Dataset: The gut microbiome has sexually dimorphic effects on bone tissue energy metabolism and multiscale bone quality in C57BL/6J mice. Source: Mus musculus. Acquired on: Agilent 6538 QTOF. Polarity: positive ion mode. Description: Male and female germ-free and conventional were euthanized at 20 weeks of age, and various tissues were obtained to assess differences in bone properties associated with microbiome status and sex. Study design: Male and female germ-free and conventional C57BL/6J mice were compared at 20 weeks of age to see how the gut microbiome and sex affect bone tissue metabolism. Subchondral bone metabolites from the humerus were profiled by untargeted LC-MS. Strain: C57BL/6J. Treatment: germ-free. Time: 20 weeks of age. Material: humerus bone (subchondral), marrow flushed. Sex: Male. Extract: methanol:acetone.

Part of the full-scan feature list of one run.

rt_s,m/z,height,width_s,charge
1327,107.965,5.1e4,25,-
1331,124.086,1.7e6,26,1
1331,147.087,1.1e4,40,-
1333,138.101,2.0e5,29,1
1333,152.115,2.5e4,30,1
1333,166.133,1.9e4,29,-
1335,437.190,1.1e4,42,-
1341,243.936,1.2e4,49,-
1346,184.887,8.6e3,42,-
1352,284.326,1.7e4,56,-
1355,226.152,8.2e3,25,-
1367,104.104,7.4e3,71,-
1370,294.932,1.2e4,30,-
1371,216.918,2.8e4,112,-
1375,137.106,1.8e4,114,-
1376,200.950,1.5e4,97,-
1379,420.882,9.8e3,110,-
1379,218.915,9.3e3,104,-
1382,336.925,8.4e3,97,-
1385,352.890,7.7e3,110,-
1391,556.856,8.0e3,104,-
1393,150.123,2.2e4,53,-
1398,498.899,1.5e4,23,-
1402,608.866,1.2e4,89,-
1402,472.898,8.0e3,89,-
1404,404.905,7.4e3,10,-
1410,498.899,1.8e4,15,-
1410,702.859,1.7e4,59,-
1410,906.818,1.0e4,75,-
1412,692.827,9.0e3,97,-
1412,676.854,8.1e3,95,-
1416,838.824,1.4e4,65,1
1417,498.891,1.7e4,37,-
1417,974.801,8.0e3,69,-
1420,760.812,8.1e3,102,-
1439,226.152,8.4e3,15,-
1454,226.158,8.0e3,35,-
1465,498.899,1.2e4,22,-
